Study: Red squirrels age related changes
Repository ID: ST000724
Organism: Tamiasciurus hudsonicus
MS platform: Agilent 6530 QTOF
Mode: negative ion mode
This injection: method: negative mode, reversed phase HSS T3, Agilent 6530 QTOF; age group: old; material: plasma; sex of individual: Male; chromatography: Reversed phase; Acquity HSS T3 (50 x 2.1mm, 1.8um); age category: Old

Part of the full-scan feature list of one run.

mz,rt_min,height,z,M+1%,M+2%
241.118,6.83,7.5e3,1,13,-
283.086,6.84,2.1e3,-,-,-
131.071,6.88,1.8e3,-,-,-
271.166,6.92,1.9e3,-,-,-
145.061,6.92,1.6e3,-,-,-
273.136,6.94,1.3e3,-,-,-
207.050,6.95,1.2e3,-,-,-
172.097,6.98,2.3e3,-,-,-
180.973,6.99,2.1e3,-,-,-
163.040,7.06,3.2e3,1,15,-
207.011,7.09,2.8e3,1,15,-
192.066,7.09,2.3e3,-,-,-
207.047,7.18,1.9e3,-,-,-
199.008,7.19,3.3e3,-,-,-
197.023,7.27,1.4e3,-,-,-
207.049,7.28,1.5e3,-,-,-
242.943,7.32,1.4e3,-,-,-
164.928,7.41,1.8e3,-,-,-
363.129,7.51,3.2e3,-,-,-
179.038,7.51,2.6e3,-,-,-
403.093,7.55,2.9e3,1,21,36
435.103,7.55,1.5e3,-,-,-
413.121,7.56,5.5e3,1,22,-
204.066,7.56,4.6e3,-,-,-
205.066,7.58,1.4e3,-,-,-
208.061,7.62,3.1e3,1,18,-
222.990,7.64,1.6e3,-,-,-
233.019,7.65,2.0e3,-,-,-
967.004,7.65,1.6e3,-,-,-
353.054,7.65,1.3e3,-,-,-
250.009,7.66,1.6e3,-,-,-
255.822,7.74,2.3e3,-,-,-
411.108,7.74,1.7e3,-,-,-
421.137,7.75,3.3e3,1,24,-
375.132,7.75,1.7e3,1,34,44
144.045,7.80,2.5e3,-,-,-
181.017,7.81,1.7e3,-,-,-
242.943,7.84,1.4e3,-,-,-
469.113,7.86,4.0e3,1,27,-
274.070,7.88,2.2e3,-,-,-
207.081,7.88,2.1e3,1,25,-
186.113,7.88,1.5e3,-,-,-
143.071,7.90,1.4e3,-,-,-
197.022,7.92,1.3e3,-,-,-
224.056,7.93,1.5e3,-,-,-
336.110,7.94,1.3e3,-,-,-
498.257,7.97,2.6e3,1,29,-
295.083,8.01,8.0e3,1,19,-
515.753,8.04,1.3e3,2,54,-
377.136,8.07,4.9e3,1,24,-
196.025,8.09,3.0e3,-,-,-
140.986,8.10,3.5e3,-,-,-
245.093,8.11,8.1e3,1,14,6
102.957,8.20,1.7e3,-,-,-
286.075,8.20,1.4e3,-,-,-
174.956,8.22,6.3e3,-,-,-
178.977,8.25,2.5e3,-,-,-
225.089,8.37,1.3e3,-,-,-
184.097,8.38,2.2e3,-,-,-
575.199,8.40,2.6e3,1,27,-
426.189,8.43,2.1e3,1,27,-
183.004,8.44,3.6e3,-,-,-
195.063,8.45,3.0e3,-,-,-
191.048,8.51,1.7e3,-,-,-
219.042,8.52,1.4e3,-,-,-
179.045,8.53,1.3e3,-,-,-
242.943,8.55,1.3e3,-,-,-
608.786,8.56,1.3e3,-,-,-
207.930,8.56,1.3e3,-,-,-
456.200,8.59,2.3e3,1,24,-
488.227,8.60,1.9e3,1,34,-
481.109,8.61,4.3e3,-,-,-
405.092,8.62,4.3e3,1,27,-
415.129,8.62,1.9e3,-,-,-
565.988,8.62,1.5e3,1,36,-
517.204,8.63,1.5e3,-,-,-
788.362,8.63,1.4e3,1,36,-
197.807,8.64,1.4e3,-,-,-
195.810,8.64,1.3e3,-,-,-
283.133,8.65,3.0e3,1,24,-
779.248,8.65,1.5e3,-,-,-
819.143,8.65,3.9e3,-,-,-
729.230,8.65,1.4e3,1,50,-
471.008,8.66,3.6e3,1,29,69
443.104,8.66,2.3e3,-,-,-
408.130,8.66,2.2e3,1,24,-
391.140,8.67,5.2e3,1,22,-
143.086,8.67,4.6e3,1,16,-
445.062,8.67,1.4e3,-,-,-
221.133,8.68,3.2e3,1,24,-
820.139,8.68,2.5e3,-,-,-
240.147,8.68,2.0e3,-,-,-
755.247,8.68,1.3e3,1,48,-
175.097,8.69,1.9e3,-,-,-
791.198,8.69,1.3e3,-,-,-
775.227,8.70,3.4e3,1,49,18
521.239,8.70,1.7e3,1,40,-
783.179,8.70,1.5e3,-,-,-
510.974,8.70,1.3e3,-,-,-
385.114,8.70,1.6e3,-,-,-
491.062,8.70,1.3e3,-,-,-
481.110,8.71,4.7e3,-,-,-
475.092,8.71,4.5e3,1,25,-
441.122,8.71,1.6e3,1,33,-
781.216,8.72,4.5e3,1,44,-
771.216,8.72,2.1e3,-,-,-
479.110,8.72,1.5e3,1,34,-
543.080,8.73,1.3e3,-,-,-
471.075,8.74,2.5e3,1,27,38
157.087,8.75,1.6e3,-,-,-
311.093,8.82,6.2e3,1,20,-
145.087,8.89,1.4e3,-,-,-
143.071,8.90,6.4e3,-,-,-
257.819,8.90,2.4e3,-,-,-
151.040,8.90,1.3e3,-,-,-
236.092,8.90,1.8e3,-,-,-
217.108,8.92,2.0e3,-,-,-
359.126,8.92,1.5e3,1,26,-
242.944,9.00,1.7e3,-,-,-
159.102,9.06,2.9e3,-,-,-
477.108,9.07,2.7e3,-,-,-
473.023,9.07,2.1e3,-,-,-
475.020,9.07,1.7e3,-,-,-
405.109,9.08,8.4e3,1,18,28
416.139,9.08,4.1e3,1,24,-
483.124,9.08,3.2e3,1,34,-
473.093,9.08,2.5e3,1,23,40
507.992,9.08,1.8e3,1,29,87
348.317,9.08,1.6e3,-,-,-
775.250,9.08,1.4e3,1,52,57
393.157,9.08,1.3e3,-,-,-
242.945,9.16,1.2e3,-,-,-
363.178,9.30,1.5e3,-,-,-
179.037,9.31,2.3e3,-,-,-
207.052,9.36,1.3e3,-,-,-
185.081,9.38,1.9e3,-,-,-
349.107,9.48,2.1e3,1,19,37
313.130,9.48,1.6e3,-,-,-
132.867,9.51,1.9e3,-,-,-
199.097,9.53,1.4e3,-,-,-
229.108,9.54,1.9e3,-,-,-
345.136,9.59,2.2e3,-,-,-
347.149,9.67,1.6e3,-,-,-
207.051,9.70,1.3e3,-,-,-
175.097,9.70,2.3e3,-,-,-
743.336,9.73,2.9e3,2,87,-
219.847,9.76,1.3e3,-,-,-
245.150,9.82,2.1e3,-,-,-
217.107,9.86,2.2e3,-,-,-
207.931,9.86,1.6e3,-,-,-
209.833,9.92,1.2e3,-,-,-
219.844,9.95,1.3e3,-,-,-
238.072,9.96,1.6e3,-,-,-
149.994,10.05,1.9e3,-,-,-
805.985,10.05,2.8e3,1,16,-
982.990,10.06,7.5e3,1,26,6
219.845,10.10,1.4e3,-,-,-
248.960,10.11,1.9e3,-,-,-
520.908,10.12,1.3e3,-,-,-
242.943,10.14,1.5e3,-,-,-
562.295,10.15,4.6e3,1,33,13
215.867,10.18,1.2e3,-,-,-
257.101,10.20,1.5e3,-,-,-
143.107,10.25,3.1e3,-,-,-
805.985,10.25,1.7e3,-,-,-
187.097,10.25,2.5e3,-,-,-
306.137,10.26,1.4e3,-,-,-
520.913,10.27,1.3e3,-,-,-
213.075,10.31,1.2e3,-,-,-
68.996,10.32,1.6e3,-,-,-
161.045,10.35,1.6e3,-,-,-
185.081,10.39,1.7e3,-,-,-
120.038,10.40,4.3e3,-,-,-
233.030,10.42,1.4e3,-,-,-
221.945,10.42,1.2e3,-,-,-
178.977,10.47,2.5e3,-,-,-
238.072,10.57,3.1e3,-,-,-
203.129,10.64,2.0e3,-,-,-
179.043,10.66,1.4e3,-,-,-
179.038,10.67,1.3e3,-,-,-
243.123,10.76,1.2e3,-,-,-
186.056,10.77,1.5e3,-,-,-
254.067,10.77,1.2e3,-,-,-
487.306,10.82,1.6e3,-,-,-
782.384,10.84,3.7e3,1,44,12
313.130,10.86,5.3e3,1,21,-
363.182,10.89,1.6e3,-,-,-
207.930,10.91,1.3e3,-,-,-
425.146,10.92,1.4e3,1,34,-
311.961,10.94,1.5e3,-,-,-
245.056,10.95,1.6e3,-,-,-
271.049,10.95,1.3e3,-,-,-
242.944,11.05,1.4e3,-,-,-
231.123,11.11,2.1e3,-,-,-
178.050,11.16,2.1e3,-,-,-
203.128,11.22,5.3e3,-,-,-
171.102,11.27,6.8e3,1,12,-
982.991,11.27,5.2e3,1,23,-
956.975,11.27,2.5e3,-,-,-
805.987,11.27,1.5e3,-,-,-
149.993,11.27,1.3e3,-,-,-
502.238,11.28,4.3e3,1,32,13
178.977,11.31,2.6e3,-,-,-
164.927,11.31,2.1e3,-,-,-
423.202,11.33,2.6e3,1,22,-
413.172,11.34,2.3e3,1,29,39
665.285,11.36,3.1e3,2,58,-
242.946,11.39,1.6e3,-,-,-
454.201,11.44,2.3e3,1,32,-
309.102,11.47,1.6e3,-,-,-
190.928,11.56,1.9e3,-,-,-
485.168,11.56,1.5e3,-,-,-
173.118,11.56,3.5e3,-,-,-
243.123,11.57,4.3e3,1,21,-
445.189,11.61,1.6e3,-,-,-
259.816,11.61,1.4e3,-,-,-
266.101,11.61,1.7e3,-,-,-
397.179,11.66,1.3e3,-,-,-
407.206,11.66,1.2e3,1,29,-
427.180,11.67,1.5e3,1,28,-
345.156,11.69,1.9e3,-,-,-
385.169,11.69,1.3e3,-,-,-
140.986,11.71,3.4e3,-,-,-
243.123,11.72,2.3e3,-,-,-
829.304,11.75,1.3e3,-,-,-
178.051,11.78,1.5e3,-,-,-
235.925,11.79,1.2e3,-,-,-
829.807,11.85,1.3e3,2,64,-
211.097,11.86,1.4e3,-,-,-
445.190,11.87,2.9e3,1,33,-
225.113,11.88,1.8e3,-,-,-
261.090,11.91,2.0e3,-,-,-
217.063,11.91,1.3e3,-,-,-
271.120,11.92,1.3e3,-,-,-
229.109,11.95,1.4e3,-,-,-
228.159,11.96,2.0e3,-,-,-
279.067,12.04,3.3e3,1,25,-
544.285,12.04,1.4e3,-,-,-
207.933,12.04,1.3e3,-,-,-
183.101,12.07,1.5e3,-,-,-
347.151,12.10,4.6e3,1,24,-
441.212,12.11,1.6e3,1,25,-
265.851,12.11,1.5e3,-,-,-
967.004,12.16,4.3e3,1,20,-
134.866,12.16,1.9e3,-,-,-
982.991,12.20,4.9e3,1,28,-
248.960,12.20,1.5e3,-,-,-
157.087,12.26,5.5e3,-,-,-
427.162,12.26,2.0e3,-,-,-
527.250,12.27,1.7e3,1,28,-
242.942,12.27,1.3e3,-,-,-
225.112,12.30,2.7e3,-,-,-
199.097,12.32,6.0e3,1,13,-
169.086,12.32,1.7e3,-,-,-
207.051,12.36,1.2e3,-,-,-
242.945,12.40,1.5e3,-,-,-
313.162,12.41,1.3e3,-,-,-
213.113,12.43,3.9e3,-,-,-
341.125,12.43,2.2e3,1,32,-
214.142,12.43,1.3e3,-,-,-
265.853,12.44,1.3e3,-,-,-
171.102,12.45,2.3e3,-,-,-
219.847,12.45,1.5e3,-,-,-
982.990,12.47,2.9e3,-,-,-
956.975,12.47,1.4e3,-,-,-
241.109,12.55,1.5e3,-,-,-
242.944,12.56,1.5e3,-,-,-
427.162,12.60,1.7e3,-,-,-
345.157,12.61,1.3e3,-,-,-
243.123,12.61,1.3e3,-,-,-
171.102,12.63,4.5e3,1,10,-
219.846,12.65,1.3e3,-,-,-
429.194,12.68,1.8e3,1,23,-
541.266,12.70,1.9e3,1,31,-
190.928,12.71,2.0e3,-,-,-
221.946,12.71,1.9e3,-,-,-
130.948,12.76,1.5e3,-,-,-
219.847,12.76,1.5e3,-,-,-
982.992,12.76,1.4e3,-,-,-
373.152,12.77,1.7e3,-,-,-
507.223,12.78,1.6e3,1,24,-
242.944,12.85,1.7e3,-,-,-
982.990,12.87,2.3e3,1,23,-
157.087,12.95,5.2e3,1,12,-
385.170,12.98,2.5e3,1,34,-
171.102,12.98,1.8e3,-,-,-
265.852,12.99,1.6e3,-,-,-
173.118,13.00,2.3e3,-,-,-
227.128,13.03,1.3e3,-,-,-
236.096,13.05,2.3e3,-,-,-
217.865,13.05,1.4e3,-,-,-
423.201,13.08,1.3e3,-,-,-
303.138,13.10,2.0e3,-,-,-
130.950,13.10,1.8e3,-,-,-
313.165,13.12,2.7e3,1,22,-
207.931,13.12,1.6e3,-,-,-
331.155,13.14,2.7e3,-,-,-
507.222,13.14,1.2e3,-,-,-
385.184,13.17,1.6e3,-,-,-
223.096,13.17,1.5e3,-,-,-
335.161,13.17,1.3e3,-,-,-
259.816,13.17,1.2e3,-,-,-
537.234,13.20,5.8e3,1,32,11
220.101,13.24,2.1e3,-,-,-
221.843,13.25,1.2e3,-,-,-
200.128,13.28,1.3e3,-,-,-
317.117,13.33,1.6e3,1,32,-
213.113,13.35,4.5e3,1,14,-
134.867,13.35,1.7e3,-,-,-
219.847,13.38,1.8e3,-,-,-
297.097,13.40,2.7e3,-,-,-
229.108,13.41,6.0e3,1,15,-
185.118,13.41,3.4e3,1,15,-
427.163,13.42,2.6e3,1,23,-
190.936,13.45,1.7e3,-,-,-
188.952,13.45,1.4e3,-,-,-
171.101,13.47,1.5e3,-,-,-
197.117,13.48,1.3e3,-,-,-
223.099,13.51,2.1e3,-,-,-
146.940,13.55,1.3e3,-,-,-
411.239,13.57,6.4e3,1,29,-
401.210,13.57,4.4e3,1,20,36
134.866,13.57,1.6e3,-,-,-
405.192,13.59,6.8e3,1,30,-
422.183,13.59,1.3e3,-,-,-
209.834,13.61,1.7e3,-,-,-
248.961,13.63,1.5e3,-,-,-
127.112,13.66,6.0e3,1,14,-
239.091,13.67,1.8e3,-,-,-
125.096,13.67,1.3e3,-,-,-
241.108,13.67,1.2e3,-,-,-
171.102,13.67,6.4e3,1,10,-
213.113,13.67,1.9e3,-,-,-
119.134,13.67,1.9e3,-,-,-
237.077,13.67,1.6e3,-,-,-
199.134,13.69,4.1e3,1,14,-
359.172,13.71,1.3e3,-,-,-
163.076,13.72,2.0e3,-,-,-
425.183,13.72,1.8e3,-,-,-
309.902,13.72,2.0e3,-,-,-
217.048,13.73,3.0e3,1,13,-
149.060,13.73,2.3e3,-,-,-
279.019,13.73,1.6e3,-,-,-
253.106,13.73,1.3e3,-,-,-
209.115,13.74,1.5e3,-,-,-
311.899,13.75,2.3e3,-,-,-
197.118,13.76,3.0e3,-,-,-
957.969,13.77,3.8e3,-,-,-
982.992,13.77,3.1e3,1,23,-
805.985,13.77,1.9e3,-,-,-
233.030,13.77,2.7e3,-,-,-
248.961,13.77,1.8e3,-,-,-
68.997,13.77,1.5e3,-,-,-
216.935,13.78,1.2e3,-,-,-
155.011,13.81,1.6e3,-,-,-
236.078,13.86,1.7e3,-,-,-
213.115,13.87,1.3e3,-,-,-
375.181,13.88,1.9e3,-,-,-
443.227,13.90,1.9e3,-,-,-
303.145,13.91,1.5e3,-,-,-
265.852,13.95,1.3e3,-,-,-
215.869,14.01,1.8e3,-,-,-
513.271,14.01,1.2e3,1,32,-
208.061,14.02,1.3e3,-,-,-
424.198,14.03,3.8e3,1,32,-
493.154,14.03,1.6e3,1,46,-
481.244,14.04,2.2e3,1,21,-
331.191,14.04,1.8e3,-,-,-
242.945,14.05,1.9e3,-,-,-
475.195,14.05,1.6e3,-,-,-
199.133,14.05,1.4e3,-,-,-
130.947,14.07,2.5e3,-,-,-
229.143,14.08,1.2e3,-,-,-
146.939,14.09,1.3e3,-,-,-
161.045,14.10,1.3e3,-,-,-
493.243,14.12,2.7e3,1,25,-
212.129,14.14,6.8e3,1,17,-
805.987,14.14,2.0e3,-,-,-
225.112,14.14,1.7e3,1,23,-
562.295,14.16,1.5e3,1,40,-
239.128,14.17,2.2e3,-,-,-
197.118,14.18,2.1e3,-,-,-
217.865,14.22,1.3e3,-,-,-
288.619,14.23,1.3e3,-,-,-
365.196,14.29,1.3e3,-,-,-
359.171,14.30,2.7e3,1,17,14
667.333,14.30,1.4e3,-,-,-
956.975,14.32,2.2e3,-,-,-
213.113,14.33,2.2e3,1,21,-
343.146,14.33,1.6e3,-,-,-
289.141,14.33,1.3e3,-,-,-
343.141,14.35,2.1e3,-,-,-
228.160,14.36,2.2e3,-,-,-
805.986,14.36,1.7e3,-,-,-
246.154,14.37,1.4e3,-,-,-
221.946,14.37,2.0e3,-,-,-
351.218,14.39,2.2e3,1,25,-
252.073,14.40,1.8e3,-,-,-
614.331,14.40,1.5e3,1,32,-
393.192,14.42,2.1e3,1,28,-
